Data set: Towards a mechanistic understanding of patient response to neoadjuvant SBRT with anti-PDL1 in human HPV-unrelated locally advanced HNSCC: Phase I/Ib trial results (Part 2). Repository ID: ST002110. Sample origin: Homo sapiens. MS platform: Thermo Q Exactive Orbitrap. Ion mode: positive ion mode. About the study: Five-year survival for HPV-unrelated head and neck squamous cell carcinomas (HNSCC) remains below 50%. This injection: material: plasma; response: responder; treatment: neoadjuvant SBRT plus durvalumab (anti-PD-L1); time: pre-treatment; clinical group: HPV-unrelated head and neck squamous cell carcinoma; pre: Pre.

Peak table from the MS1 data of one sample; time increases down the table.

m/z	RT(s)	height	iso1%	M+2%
702.560	144	7.0e3	-	-
120.055	144	4.8e3	-	-
660.394	145	2.1e5	38	-
810.599	145	1.1e5	51	-
780.550	145	1.0e5	49	-
804.550	145	4.8e4	58	-
90.976	145	3.7e4	-	-
832.581	145	2.7e4	57	-
643.367	145	2.3e4	-	-
352.357	145	2.2e4	26	-
145.033	145	1.3e4	-	-
795.607	145	7.3e3	78	-
144.838	145	6.2e3	-	-
173.078	145	6.1e3	-	-
144.924	145	5.7e3	-	-
795.572	145	5.7e3	-	-
763.593	145	4.8e3	-	-
822.487	145	4.8e3	-	-
788.670	145	4.3e3	-	-
785.588	145	4.8e4	-	-
770.566	145	7.5e3	-	-
809.648	145	5.7e3	-	-
125.082	145	5.6e3	-	-
829.552	145	5.2e3	-	-
783.066	145	4.7e3	-	-
283.263	145	4.2e3	-	-
864.513	145	3.5e3	-	-
236.998	145	1.0e4	-	-
327.250	146	1.6e4	-	-
440.383	146	1.1e4	-	-
158.964	146	8.1e3	-	-
322.294	146	6.5e3	-	-
757.554	146	5.7e3	-	-
614.776	146	4.6e3	-	-
760.637	146	4.7e3	-	-
522.354	147	3.5e3	-	-
90.507	147	6.2e3	-	-
299.257	147	5.2e3	-	-
636.757	147	4.5e3	-	-
807.632	147	3.8e3	-	-
807.066	147	3.6e3	-	-
80.948	148	8.8e4	-	-
524.370	148	5.2e4	33	-
307.274	148	4.6e4	-	-
82.945	148	3.1e4	-	-
851.438	148	3.0e4	-	-
104.107	148	2.3e4	-	-
84.057	148	1.4e4	-	-
186.981	148	1.0e4	-	-
759.635	148	8.6e3	-	-
129.958	148	7.3e3	-	-
96.922	148	5.7e3	-	-
184.169	148	4.1e3	-	-
254.247	148	3.2e3	-	-
407.747	148	2.6e3	-	-
106.000	148	2.5e3	-	-
834.598	148	1.8e4	-	-
132.003	148	1.5e4	-	-
546.352	148	1.2e4	32	-
213.146	148	7.5e3	-	-
822.496	148	6.9e3	-	-
564.304	148	6.4e3	-	-
497.342	148	3.7e3	-	-
797.585	148	3.5e3	-	-
176.143	148	3.4e3	-	-
133.530	148	3.0e3	-	-
216.922	148	2.7e3	-	-
312.325	149	9.4e3	-	-
113.017	149	5.4e3	-	-
816.585	149	3.8e3	-	-
478.292	149	2.0e4	26	-
542.323	149	1.7e4	34	-
675.676	149	1.0e4	-	-
281.258	149	6.4e3	-	-
500.274	149	6.2e3	-	-
145.025	149	5.0e3	-	-
839.511	149	4.0e3	-	-
796.075	149	3.9e3	-	-
321.314	149	1.1e4	-	-
820.581	149	2.7e3	-	-
177.044	150	2.2e3	-	-
91.006	150	2.0e3	-	-
228.232	151	2.1e3	-	-
145.040	152	2.5e3	-	-
305.303	152	2.6e3	-	-
184.985	153	2.6e4	-	-
489.354	153	3.0e3	-	-
216.922	153	2.4e3	-	-
793.590	153	2.0e3	-	-
675.543	153	1.1e4	-	-
96.922	153	5.7e3	-	-
131.956	153	3.7e3	-	-
144.923	153	3.2e3	-	-
158.986	153	3.1e3	-	-
144.837	153	3.0e3	-	-
108.081	153	2.5e3	-	-
282.168	153	2.3e3	-	-
836.613	154	9.5e3	-	-
368.425	154	2.4e3	-	-
774.655	154	1.9e3	-	-
820.525	154	3.3e3	-	-
834.651	154	2.7e3	-	-
468.308	154	2.3e3	-	-
790.571	154	2.1e3	-	-
419.747	154	1.7e3	-	-
79.021	155	1.6e3	-	-
809.587	155	4.5e4	-	-
112.018	155	3.0e4	-	-
568.339	155	8.1e3	44	-
856.581	155	4.7e3	52	-
140.011	155	4.5e3	-	-
796.076	155	4.1e3	51	-
840.520	155	3.6e3	-	-
94.065	155	3.5e3	-	-
806.060	155	2.8e3	-	-
187.126	155	2.8e3	-	-
747.571	155	2.7e3	-	-
801.680	155	2.6e3	-	-
697.524	155	2.2e3	-	-
116.143	155	2.0e3	-	-
482.846	155	1.8e3	-	-
366.372	155	1.7e3	-	-
195.993	155	1.7e3	-	-
375.213	155	1.5e3	-	-
102.091	156	3.8e4	-	-
830.566	156	1.4e4	53	-
80.049	156	1.0e4	-	-
139.915	156	6.8e3	-	-
79.990	156	6.1e3	-	-
138.906	156	4.7e3	-	-
132.035	156	4.6e3	-	-
122.924	156	4.6e3	-	-
107.967	156	4.6e3	-	-
112.896	156	3.7e3	-	-
140.068	156	3.4e3	-	-
690.561	156	3.0e3	-	-
745.558	156	2.6e3	-	-
106.950	156	2.6e3	-	-
829.554	156	2.4e3	-	-
225.196	156	2.3e3	-	-
185.988	156	1.6e3	-	-
98.961	156	1.4e3	-	-
258.980	156	1.4e3	-	-
280.263	156	1.1e4	-	-
179.933	156	2.9e3	-	-
152.047	156	2.7e3	-	-
115.086	156	2.6e3	-	-
192.138	156	2.0e3	-	-
106.000	156	1.7e3	-	-
336.325	157	7.2e3	-	-
471.346	157	6.5e3	-	-
228.007	157	5.4e3	-	-
120.055	157	2.3e3	-	-
85.067	157	2.0e3	-	-
519.326	157	1.9e3	-	-
768.073	157	1.6e3	-	-
600.466	158	4.7e3	-	-
104.959	158	4.0e3	-	-
112.020	158	2.6e3	-	-
866.537	158	2.4e3	-	-
743.068	158	2.1e3	-	-
98.096	158	1.3e3	-	-
556.442	158	4.9e3	49	-
125.084	158	1.9e3	-	-
512.415	159	8.9e3	-	-
87.055	159	2.3e3	-	-
754.535	159	1.1e4	-	-
111.522	159	8.3e3	-	-
468.389	159	7.5e3	-	-
352.320	159	6.9e3	-	-
518.322	159	5.5e3	-	-
790.621	159	3.5e3	-	-
864.521	159	2.7e3	-	-
120.102	159	2.2e3	-	-
787.663	160	1.1e4	-	-
424.362	160	9.7e3	-	-
429.318	160	6.9e3	-	-
676.546	160	6.6e3	-	-
380.337	160	5.3e3	-	-
209.013	160	4.6e3	-	-
808.075	160	4.1e3	-	-
385.292	160	3.6e3	-	-
228.232	160	3.3e3	-	-
822.634	160	2.7e3	-	-
720.588	160	1.4e3	-	-
341.266	161	4.0e3	-	-
112.519	161	2.6e3	-	-
336.311	161	2.6e3	-	-
400.763	161	2.5e3	-	-
91.504	161	2.4e3	-	-
375.214	161	1.9e3	-	-
480.308	161	1.8e3	-	-
185.007	161	1.7e3	-	-
834.650	161	1.4e3	-	-
140.082	162	4.2e4	-	-
179.093	162	2.0e4	-	-
135.066	162	3.5e3	-	-
116.143	162	1.7e3	-	-
127.086	162	1.6e3	-	-
121.039	162	1.2e3	-	-
